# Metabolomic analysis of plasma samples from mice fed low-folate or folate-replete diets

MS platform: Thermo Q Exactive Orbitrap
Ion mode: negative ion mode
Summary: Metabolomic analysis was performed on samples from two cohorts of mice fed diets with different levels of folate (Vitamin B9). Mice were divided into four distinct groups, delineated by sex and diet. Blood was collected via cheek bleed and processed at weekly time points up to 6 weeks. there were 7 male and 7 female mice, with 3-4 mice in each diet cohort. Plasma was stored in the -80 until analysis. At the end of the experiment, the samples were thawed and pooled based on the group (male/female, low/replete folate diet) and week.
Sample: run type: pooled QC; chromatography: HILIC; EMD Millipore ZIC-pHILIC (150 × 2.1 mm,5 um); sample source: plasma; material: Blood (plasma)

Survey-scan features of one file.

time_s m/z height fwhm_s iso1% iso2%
400 348.088 5.1e4 20 - -
400 194.058 2.1e4 10 - -
400 398.863 2.0e4 20 - -
400 116.900 1.7e4 7 - -
401 296.764 6.4e4 168 - -
401 249.008 2.4e4 13 - -
401 496.123 1.5e4 13 - -
402 144.031 6.6e4 13 - -
402 126.020 3.3e4 18 - -
402 418.848 3.1e4 31 - -
402 187.867 3.0e4 171 - -
402 136.041 2.1e4 63 - -
402 372.867 1.9e4 18 - -
402 223.109 1.8e4 69 - -
402 83.025 1.5e4 51 - -
403 242.079 4.6e4 14 - -
404 303.120 4.1e4 17 - -
404 139.077 2.0e4 32 - -
404 178.055 1.5e4 14 - -
406 94.984 2.5e4 13 - -
407 166.062 3.7e4 335 - -
407 209.828 2.5e4 180 - -
407 225.077 1.9e4 105 - -
407 170.834 1.9e4 17 - -
407 196.073 1.7e4 16 - -
407 124.996 1.6e4 7 - -
408 300.987 8.1e4 16 - -
408 377.143 6.0e4 247 - -
408 298.957 6.0e4 12 - -
408 267.035 3.6e4 14 - -
408 454.912 3.6e4 11 - -
408 308.078 3.2e4 16 - -
408 125.991 2.8e4 11 - -
408 202.969 2.7e4 13 - -
408 344.017 2.5e4 11 - -
408 378.964 2.2e4 12 - -
408 293.001 1.9e4 11 - -
408 116.080 1.9e4 12 - -
408 366.995 1.8e4 11 - -
408 183.067 1.7e4 14 - -
408 97.030 1.7e4 24 - -
408 198.078 1.6e4 32 - -
409 301.006 1.2e5 14 - -
409 223.009 8.2e4 14 - -
409 79.957 6.8e4 52 - -
409 318.998 3.8e4 11 - -
409 166.048 3.0e4 61 - -
409 229.033 2.8e4 6 - -
409 122.025 2.4e4 157 - -
409 374.088 2.2e4 7 - -
409 415.876 2.1e4 34 - -
409 374.150 2.1e4 8 - -
409 71.014 1.9e4 55 - -
409 216.922 1.8e4 29 - -
409 242.177 1.8e4 37 - -
409 122.976 1.8e4 8 - -
409 189.132 1.5e4 6 - -
410 225.036 8.4e4 13 - -
410 113.025 5.8e4 17 - -
410 173.057 5.6e4 14 - -
410 289.017 4.3e4 11 - -
410 299.990 2.6e4 10 - -
410 141.067 2.3e4 42 - -
410 82.961 1.8e4 97 - -
410 266.039 1.7e4 12 - -
410 178.935 1.6e4 29 - -
410 94.030 1.5e4 12 - -
412 345.013 9.3e4 13 - -
412 93.046 7.2e4 12 - -
412 236.932 3.9e4 13 - -
412 94.984 2.9e4 28 - -
412 130.051 2.8e4 20 - -
412 167.035 2.3e4 12 - -
412 551.958 1.8e4 61 - -
412 166.041 1.5e4 20 - -
412 268.072 1.5e4 11 - -
413 207.831 1.2e5 203 - -
413 203.054 2.7e4 8 - -
413 395.091 2.4e4 112 - -
413 241.010 2.0e4 10 - -
413 298.762 1.9e4 44 - -
413 222.013 1.9e4 12 - -
413 224.032 1.8e4 11 - -
414 484.880 2.4e4 151 - -
414 370.979 1.9e4 10 - -
415 79.957 7.0e4 92 - -
415 234.934 5.7e4 20 - -
415 216.100 5.6e4 14 - -
415 250.037 4.4e4 224 - -
415 167.054 3.2e4 49 - -
415 280.237 2.1e4 36 - -
415 91.030 1.8e4 7 - -
415 102.020 1.6e4 6 - -
415 172.929 1.5e4 6 - -
416 185.869 3.1e4 85 - -
416 379.910 2.1e4 59 - -
418 146.083 9.3e4 12 - -
418 355.099 5.7e4 161 - -
418 172.008 2.9e4 11 - -
418 125.097 1.7e4 19 - -
418 173.094 1.5e4 12 - -
419 155.047 8.2e4 13 - -
419 135.945 8.1e4 358 - -
419 230.104 3.2e4 18 - -
419 207.140 1.5e4 13 - -
420 153.031 1.1e5 16 - -
420 199.062 2.4e4 148 - -
420 131.072 1.5e4 16 - -
420 121.041 1.5e4 17 - -
420 297.154 1.5e4 23 - -
421 136.992 6.5e4 271 - -
421 221.067 6.0e4 16 - -
421 265.045 3.3e4 14 - -
421 245.067 2.3e4 18 - -
421 265.093 2.1e4 12 - -
421 320.048 2.1e4 10 - -
421 376.072 1.6e4 8 - -
421 328.156 1.5e4 18 - -
422 167.054 2.9e4 14 - -
422 534.810 2.2e4 28 - -
422 476.840 2.2e4 59 - -
422 436.829 1.9e4 43 - -
422 188.057 1.5e4 42 - -
422 416.874 1.4e4 7 - -
424 491.992 3.8e4 374 - -
424 412.092 2.2e4 71 - -
424 144.046 2.0e4 46 - -
424 233.844 2.0e4 59 - -
424 153.067 1.9e4 26 - -
424 179.057 1.8e4 12 - -
424 235.841 1.5e4 13 - -
425 274.881 2.3e4 41 - -
425 545.119 1.8e4 13 - -
425 138.056 1.6e4 7 - -
426 199.038 1.3e5 12 - -
426 312.012 9.4e4 126 - -
426 128.072 3.2e4 14 - -
426 215.068 2.2e4 14 - -
426 172.966 1.9e4 22 - -
426 211.135 1.7e4 34 - -
426 212.094 1.6e4 11 - -
426 469.013 1.5e4 23 - -
427 293.115 6.9e4 16 - -
427 632.176 3.8e4 119 - -
427 143.047 1.7e4 11 - -
427 302.001 1.6e4 8 - -
427 137.098 1.5e4 19 - -
428 259.130 1.3e5 16 - -
428 255.172 2.6e4 10 - -
430 94.978 3.5e4 40 - -
430 166.048 3.1e4 81 - -
430 121.066 1.8e4 10 - -
430 149.098 1.7e4 8 - -
430 271.120 1.7e4 8 - -
430 139.015 1.7e4 44 - -
430 461.063 1.7e4 16 - -
431 197.082 2.4e4 38 - -
431 292.034 1.8e4 11 - -
432 327.160 8.3e4 16 - -
432 297.244 2.0e4 67 - -
432 518.850 1.9e4 38 - -
432 234.042 1.8e4 8 - -
432 421.042 1.8e4 20 - -
432 107.050 1.6e4 14 - -
433 248.925 4.8e4 16 - -
433 250.923 4.0e4 13 - -
433 296.051 2.7e4 16 - -
433 262.029 2.2e4 11 - -
433 281.903 2.2e4 95 - -
433 74.025 1.6e4 18 - -
434 129.020 1.3e5 65 - -
434 217.109 3.7e4 17 - -
434 294.994 3.2e4 16 - -
434 152.024 2.2e4 10 - -
434 393.958 1.9e4 61 - -
434 298.761 1.9e4 16 - -
434 216.088 1.8e4 28 - -
434 253.020 1.7e4 6 - -
436 364.982 3.1e4 10 - -
436 300.911 1.8e4 36 - -
436 186.078 1.7e4 11 - -
436 127.015 1.5e4 7 - -
437 149.046 7.0e4 11 - -
437 155.083 2.6e4 202 - -
437 569.970 1.7e4 12 - -
437 227.129 1.5e4 47 - -
437 122.073 1.5e4 18 - -
438 372.972 5.1e4 12 - -
438 250.073 3.0e4 12 - -
438 167.054 2.8e4 6 - -
438 390.982 2.7e4 10 - -
438 178.935 2.1e4 12 - -
438 99.020 1.5e4 12 - -
439 103.999 8.4e4 283 - -
439 172.001 3.0e4 142 - -
439 417.976 1.8e4 13 - -
439 212.094 1.5e4 6 - -
439 195.940 1.4e4 19 - -
440 181.062 2.3e4 177 - -
440 296.878 1.7e4 36 - -
440 194.083 1.5e4 11 - -
442 173.057 1.1e5 11 - -
442 181.037 2.2e4 12 - -
442 121.041 1.9e4 8 - -
442 90.028 1.7e4 10 - -
442 122.976 1.7e4 58 - -
442 80.012 1.6e4 11 - -
442 271.120 1.5e4 5 - -
443 467.142 7.7e4 137 - -
443 164.036 2.7e4 172 - -
443 498.832 1.8e4 17 - -
443 482.917 1.8e4 8 - -
443 305.177 1.7e4 10 - -
444 282.085 7.7e4 13 - -
444 326.962 6.7e4 11 - -
444 390.951 4.0e4 143 - -
444 319.068 2.8e4 14 - -
444 253.117 2.6e4 11 - -
444 140.036 1.8e4 10 - -
444 540.832 1.8e4 63 - -
444 381.863 1.6e4 14 - -
445 404.940 7.6e4 11 - -
445 331.159 1.9e4 10 - -
445 139.077 1.8e4 59 - -
445 225.077 1.8e4 28 - -
445 184.098 1.5e4 19 - -
446 167.054 3.1e4 83 - -
446 298.094 2.2e4 12 - -
446 362.002 2.1e4 52 - -
446 633.179 1.5e4 7 - -
448 288.022 1.0e5 12 - -
448 130.051 1.7e4 32 - -
449 187.098 1.2e5 17 - -
449 325.145 8.5e4 13 - -
449 257.116 5.2e4 10 - -
449 175.073 3.0e4 6 - -
449 260.013 2.8e4 11 - -
449 325.985 2.3e4 10 - -
449 125.097 1.8e4 17 - -
449 409.065 1.5e4 6 - -
450 207.103 1.5e4 29 - -
450 202.073 1.4e4 11 - -
451 156.067 4.7e4 82 - -
451 272.019 4.5e4 137 - -
451 154.049 3.5e4 12 - -
451 387.999 2.1e4 25 - -
451 294.036 2.1e4 8 - -
451 328.156 1.5e4 28 - -
452 371.869 3.8e4 79 - -
452 199.135 1.7e4 13 - -
454 185.046 2.7e4 83 - -
454 321.896 1.9e4 113 - -
454 175.955 1.6e4 13 - -
454 376.892 1.5e4 12 - -
455 187.109 8.3e4 12 - -
455 201.077 6.0e4 95 - -
455 215.093 5.5e4 134 - -
455 249.008 2.6e4 14 - -
456 151.062 3.3e4 11 - -
456 196.904 1.6e4 23 - -
456 212.093 1.5e4 26 - -
456 379.910 1.5e4 8 - -
457 376.072 3.9e4 12 - -
457 966.353 2.8e4 11 - -
457 159.030 2.3e4 73 - -
457 254.016 2.0e4 36 - -
457 149.098 1.9e4 29 - -
457 259.083 1.6e4 30 - -
457 97.030 1.4e4 20 - -
458 269.115 2.3e4 8 - -
458 138.861 1.9e4 79 - -
458 99.020 1.5e4 8 - -
460 179.057 1.1e5 16 - -
460 218.023 4.6e4 13 - -
460 141.003 3.6e4 139 - -
460 442.038 3.3e4 14 - -
460 287.125 3.1e4 14 - -
460 140.011 3.0e4 144 - -
460 424.027 2.0e4 13 - -
460 153.067 1.9e4 29 - -
460 280.027 1.8e4 8 - -
461 432.010 1.2e5 14 18 -
461 136.864 8.2e4 139 - -
461 308.014 6.5e4 16 - -
461 413.137 4.1e4 13 - -
461 966.688 3.7e4 19 - -
461 869.717 3.6e4 10 - -
461 242.104 3.3e4 125 - -
461 258.015 3.2e4 16 - -
461 217.120 2.6e4 8 - -
461 405.105 2.6e4 10 - -
461 132.031 2.5e4 16 - -
461 318.041 2.2e4 10 - -
461 412.092 2.0e4 53 - -
461 363.057 1.9e4 7 - -
461 110.073 1.8e4 8 - -
461 144.067 1.5e4 13 - -
462 242.042 1.3e5 16 12 -
462 212.076 1.1e5 14 - -
462 369.111 4.6e4 14 - -
462 163.041 4.3e4 13 - -
462 252.069 4.2e4 14 - -
462 172.062 2.8e4 216 - -
462 141.067 2.7e4 54 - -
462 119.050 2.3e4 13 - -
462 348.006 2.2e4 17 - -
462 245.067 1.5e4 19 - -
463 414.000 6.5e4 14 - -
463 401.183 5.6e4 14 - -
463 391.093 3.6e4 16 - -
463 304.982 2.4e4 7 - -
463 172.966 2.3e4 31 - -
463 323.988 2.0e4 13 - -
463 121.041 1.7e4 36 - -
463 123.045 1.6e4 26 - -
463 371.067 1.6e4 44 - -
464 208.994 5.4e4 11 - -
464 189.091 5.2e4 14 - -
464 229.072 5.0e4 145 - -
464 172.993 3.9e4 133 - -
464 356.963 2.4e4 11 - -
464 217.109 2.0e4 24 - -
464 364.949 1.8e4 6 - -
464 285.135 1.7e4 26 - -
466 286.971 6.8e4 12 - -
466 168.078 6.5e4 13 - -
466 155.002 3.2e4 25 - -
466 966.355 2.6e4 10 - -
467 966.465 4.1e4 8 - -
467 966.578 3.9e4 34 - -
467 285.975 1.7e4 7 - -
467 184.098 1.7e4 25 - -
467 210.114 1.7e4 41 - -
468 212.024 9.8e4 11 - -
468 154.051 1.8e4 10 - -
468 305.995 1.6e4 38 - -
468 116.080 1.5e4 8 - -
469 294.889 6.7e4 73 - -
469 324.073 5.7e4 14 - -
469 244.083 1.8e4 42 - -
469 196.098 1.7e4 31 - -
469 164.984 1.6e4 37 - -
469 235.922 1.5e4 6 - -
470 197.082 1.8e4 58 - -
470 82.030 1.6e4 52 - -
472 134.973 1.1e5 100 - -
472 219.052 5.0e4 12 - -
472 436.859 4.3e4 126 - -
472 216.088 3.1e4 23 - -
472 231.088 2.3e4 98 - -
472 74.025 1.9e4 6 - -
472 140.036 1.7e4 22 - -
473 159.078 2.6e4 13 - -
473 387.999 1.9e4 41 - -
473 150.938 1.8e4 32 - -
473 250.948 1.7e4 30 - -
473 251.166 1.5e4 16 - -
474 149.098 1.6e4 34 - -
474 296.878 1.5e4 24 - -
474 127.015 1.5e4 10 - -
474 551.958 1.5e4 17 - -
475 114.902 3.8e4 115 - -
475 300.040 3.6e4 68 - -
475 166.048 2.8e4 84 - -
475 206.031 2.1e4 24 - -
476 362.002 1.8e4 16 - -
476 287.912 1.6e4 13 - -
476 172.971 1.5e4 11 - -
478 243.088 4.2e4 137 - -
478 222.099 3.3e4 12 - -
478 468.144 2.3e4 92 - -
478 545.119 1.8e4 31 - -
478 122.073 1.6e4 26 - -
478 283.069 1.5e4 8 - -
479 277.087 1.0e5 12 - -
479 111.009 3.7e4 76 - -
479 327.986 3.2e4 114 - -
479 167.014 3.1e4 10 - -
479 154.063 2.9e4 115 - -
479 436.829 2.0e4 34 - -
479 396.167 2.0e4 60 - -
479 290.069 2.0e4 7 - -
480 242.115 4.5e4 17 - -
480 181.063 1.9e4 14 - -
480 522.202 1.7e4 28 - -
480 151.077 1.6e4 37 - -
480 167.072 1.5e4 16 - -
481 313.069 6.8e4 12 - -
481 274.881 2.8e4 86 - -
481 352.859 2.6e4 107 - -
481 251.078 2.6e4 8 - -
481 244.120 2.6e4 113 - -
481 280.237 1.9e4 11 - -
481 233.844 1.7e4 16 - -
481 300.912 1.6e4 13 - -
482 370.870 1.3e5 88 - -
482 293.892 1.0e5 84 - -
482 311.902 6.4e4 76 - -
482 380.863 6.2e4 122 - -
482 132.031 6.0e4 11 - -
